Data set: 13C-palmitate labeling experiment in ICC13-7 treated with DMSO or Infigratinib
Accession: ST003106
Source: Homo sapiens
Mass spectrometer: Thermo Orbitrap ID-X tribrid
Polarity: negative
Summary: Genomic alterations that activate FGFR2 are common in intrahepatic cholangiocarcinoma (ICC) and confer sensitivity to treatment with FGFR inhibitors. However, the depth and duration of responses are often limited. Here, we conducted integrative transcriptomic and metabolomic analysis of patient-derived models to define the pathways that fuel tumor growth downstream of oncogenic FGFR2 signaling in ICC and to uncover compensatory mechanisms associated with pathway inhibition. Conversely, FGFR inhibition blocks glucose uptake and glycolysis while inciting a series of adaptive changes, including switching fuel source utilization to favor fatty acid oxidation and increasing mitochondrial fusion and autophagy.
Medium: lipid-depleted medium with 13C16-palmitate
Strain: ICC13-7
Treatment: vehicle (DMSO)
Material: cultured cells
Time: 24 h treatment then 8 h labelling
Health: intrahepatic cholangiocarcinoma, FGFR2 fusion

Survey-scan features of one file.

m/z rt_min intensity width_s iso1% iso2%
122.968 21.37 3.6e6 5 1 -
100.986 21.37 2.2e6 3 1 -
100.986 21.39 1.1e7 5 0 -
294.903 21.39 7.2e6 96 - -
347.886 21.39 3.4e6 14 - -
122.967 21.40 2.7e6 7 1 1
228.932 21.43 8.7e6 16 2 1
166.957 21.43 4.1e6 9 - -
122.967 21.44 3.8e6 5 1 1
100.986 21.44 2.4e6 3 - -
144.975 21.47 7.2e6 5 - -
188.939 21.47 7.2e6 7 - -
162.960 21.47 6.5e6 7 1 -
166.957 21.47 4.2e6 7 - -
122.967 21.48 2.8e6 8 1 1
347.886 21.50 3.8e6 11 - -
122.967 21.52 3.6e6 5 - -
100.986 21.52 2.3e6 8 - -
166.957 21.52 2.1e6 5 - -
162.960 21.54 7.0e6 5 - -
144.975 21.54 6.9e6 5 0 1
100.986 21.56 1.0e7 5 - -
188.939 21.56 7.0e6 7 - -
166.957 21.56 4.3e6 7 - -
144.975 21.58 6.9e6 5 0 -
162.960 21.58 6.8e6 5 - -
122.968 21.59 3.7e6 5 - -
100.986 21.59 2.6e6 3 - -
144.975 21.59 1.9e6 5 7 -
122.967 21.63 2.7e6 7 - -
100.986 21.66 9.9e6 5 0 -
228.932 21.66 8.9e6 9 - -
188.939 21.66 7.0e6 7 - -
144.975 21.66 6.5e6 5 - -
166.957 21.66 4.0e6 7 2 -
162.960 21.67 6.4e6 5 - -
122.968 21.67 3.6e6 5 - -
188.939 21.69 7.0e6 9 - -
166.957 21.69 4.1e6 12 2 -
144.975 21.71 6.7e6 5 - -
122.967 21.71 2.8e6 8 1 1
100.986 21.73 1.1e7 7 0 1
162.960 21.73 6.8e6 5 - -
122.968 21.73 3.6e6 7 0 1
334.896 21.73 3.6e6 9 - -
122.967 21.75 3.5e6 8 0 1
100.986 21.75 2.2e6 3 4 3
100.986 21.77 9.9e6 7 1 1
400.868 21.77 4.9e6 14 - -
122.968 21.77 3.3e6 7 0 1
122.967 21.78 2.8e6 8 1 -
100.986 21.81 1.0e7 7 1 1
144.975 21.81 6.8e6 5 2 1
188.939 21.81 6.6e6 7 - -
162.960 21.81 6.2e6 5 0 -
122.968 21.81 3.4e6 5 1 -
122.967 21.82 3.4e6 8 1 -
100.986 21.82 1.9e6 5 - -
144.975 21.85 6.4e6 7 2 1
122.967 21.86 3.0e6 7 - -
188.939 21.88 6.7e6 7 - -
144.975 21.88 6.5e6 7 2 1
162.960 21.88 6.3e6 7 - -
166.957 21.88 4.0e6 9 - -
347.886 21.88 3.5e6 9 - -
122.968 21.88 3.4e6 7 - -
100.986 21.90 1.0e7 7 0 -
122.967 21.90 3.3e6 7 - -
162.960 21.92 6.4e6 7 0 -
144.975 21.92 6.2e6 7 - -
166.957 21.92 4.1e6 7 - -
334.896 21.92 3.5e6 11 3 2
122.968 21.92 3.1e6 7 - -
122.967 21.93 3.0e6 8 - -
166.957 21.96 3.9e6 7 2 -
100.986 21.97 1.0e7 5 - -
188.939 21.97 6.9e6 7 2 -
162.960 21.97 6.8e6 5 0 -
122.967 21.97 3.5e6 5 - -
166.957 22.00 4.2e6 7 2 1
144.975 22.01 6.2e6 11 0 -
122.967 22.01 2.9e6 7 - -
100.986 22.03 9.4e6 7 0 1
228.932 22.03 9.0e6 39 - -
166.957 22.03 3.9e6 7 2 1
122.968 22.03 3.1e6 7 - -
347.886 22.03 3.0e6 21 - -
162.960 22.05 6.6e6 5 - -
122.968 22.05 3.2e6 9 - -
100.986 22.07 9.9e6 7 0 1
166.957 22.07 4.0e6 7 - -
122.968 22.07 3.3e6 7 - -
188.939 22.09 6.6e6 5 - -
122.967 22.09 2.6e6 5 - -
162.960 22.11 6.1e6 5 1 1
122.967 22.12 3.2e6 9 - -
100.986 22.15 9.1e6 5 1 1
144.975 22.15 5.9e6 5 - -
166.957 22.15 3.7e6 9 - -
122.967 22.16 2.4e6 5 - -
